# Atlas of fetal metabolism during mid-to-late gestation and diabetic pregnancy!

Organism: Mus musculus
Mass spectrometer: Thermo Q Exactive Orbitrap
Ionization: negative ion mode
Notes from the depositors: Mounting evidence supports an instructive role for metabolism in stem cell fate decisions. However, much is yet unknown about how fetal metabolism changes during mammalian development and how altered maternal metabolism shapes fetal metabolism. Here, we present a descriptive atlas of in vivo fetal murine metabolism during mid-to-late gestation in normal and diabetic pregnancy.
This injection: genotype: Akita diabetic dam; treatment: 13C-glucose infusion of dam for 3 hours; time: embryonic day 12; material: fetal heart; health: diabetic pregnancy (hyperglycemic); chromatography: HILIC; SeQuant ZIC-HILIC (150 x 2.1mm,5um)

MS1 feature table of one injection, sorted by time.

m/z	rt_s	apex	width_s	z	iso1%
139.0418	364	8.9e5	23	-	-
138.0384	364	4.5e5	23	-	-
164.0373	368	2.9e5	19	-	-
135.0283	371	1.2e7	23	1	9
287.0512	371	9.9e5	26	1	13
362.1016	371	2.5e5	23	1	12
163.0234	374	1.7e6	26	1	5
133.0128	374	4.3e5	39	1	5
103.0022	374	3.8e5	26	-	-
222.0972	378	2.4e6	23	1	8
101.0229	378	1.5e6	26	1	4
173.0917	378	8.0e5	20	1	7
220.1179	378	3.5e5	26	1	10
135.0283	381	1.9e7	23	1	5
173.0806	381	5.1e5	23	1	7
190.0132	381	4.0e5	23	-	-
197.0208	381	3.1e5	23	1	6
96.9683	384	1.4e6	10	-	-
279.0520	384	4.1e5	20	1	11
315.0921	384	3.3e5	23	1	23
167.0196	387	4.1e5	26	1	6
102.0545	387	2.7e5	29	-	-
196.0733	391	6.2e5	16	1	7
215.0317	394	2.5e6	19	1	16
165.0391	394	1.6e6	22	1	7
179.0548	394	4.9e5	22	-	-
305.0439	394	4.7e5	26	1	12
272.0535	394	3.1e5	19	1	8
92.9265	394	2.4e5	22	-	-
96.9683	397	7.8e6	22	1	1
129.0178	397	2.4e6	22	1	6
191.0184	397	1.9e6	25	1	7
115.0022	397	8.4e5	13	-	-
246.0562	397	8.0e5	25	1	7
280.1029	403	2.1e6	19	1	29
286.1231	403	1.1e6	19	1	5
223.0674	403	9.9e5	22	-	-
250.0923	403	5.2e5	19	-	-
256.1125	403	3.3e5	19	1	11
283.1130	403	3.1e5	19	1	26
253.1024	403	2.4e5	19	1	29
217.0474	406	3.8e6	22	1	15
242.0331	406	5.0e5	19	1	7
225.0645	406	3.5e5	22	-	-
220.0572	406	2.7e5	22	1	23
308.0978	406	2.5e5	19	1	16
118.0495	410	4.7e6	22	1	4
245.0424	410	4.4e6	22	1	13
181.0705	410	9.3e5	22	1	14
248.0529	410	5.5e5	32	-	-
157.0352	410	3.1e5	16	-	-
249.0558	410	2.6e5	19	-	-
195.0497	413	1.5e7	25	1	7
166.0529	413	1.9e6	177	-	-
275.0532	413	8.3e5	16	1	11
209.0655	413	3.8e5	22	1	13
405.1236	413	3.3e5	16	-	-
115.0022	416	1.7e6	28	1	4
335.0940	416	3.9e5	43	-	-
271.0032	419	7.9e5	13	-	-
221.0517	419	7.4e5	34	-	-
223.0488	419	2.4e5	31	-	-
334.0801	422	8.3e5	19	1	19
364.0908	422	8.1e5	25	1	14
79.9554	425	7.4e5	12	-	-
624.0638	425	4.2e5	25	1	15
749.0783	425	3.4e5	22	1	22
874.0924	425	2.7e5	15	1	44
159.0648	425	2.5e5	25	-	-
123.9904	428	1.8e6	15	-	-
499.0495	428	9.3e5	25	1	12
124.0237	428	4.5e5	19	-	-
123.9963	428	3.6e5	12	-	-
124.0133	428	3.1e5	28	-	-
163.9984	428	2.4e5	28	-	-
124.0058	431	1.6e8	28	1	0
249.0210	431	1.3e7	22	1	4
318.0947	431	5.3e6	22	1	10
88.0389	431	3.8e6	9	-	-
125.0091	431	3.4e6	28	-	-
171.0049	431	3.1e6	22	1	3
381.1088	431	1.6e6	19	1	11
125.0052	431	1.0e6	28	1	4
79.9554	431	9.6e5	19	-	-
130.0494	431	6.8e5	22	-	-
256.0946	431	4.7e5	22	1	7
197.0207	431	4.2e5	19	1	11
506.1226	431	2.6e5	21	1	19
124.0011	435	9.9e5	25	-	-
196.0272	435	8.5e5	28	1	5
124.0021	435	5.9e5	24	-	-
125.0028	435	4.9e5	25	1	9
124.0144	435	2.4e5	31	-	-
88.0389	437	6.4e6	22	1	7
304.0697	437	3.4e6	24	1	27
310.0899	437	1.7e6	24	-	-
124.0202	437	1.4e6	19	-	-
91.0489	437	9.1e5	21	-	-
123.9689	437	6.4e5	15	-	-
124.0437	437	5.0e5	22	-	-
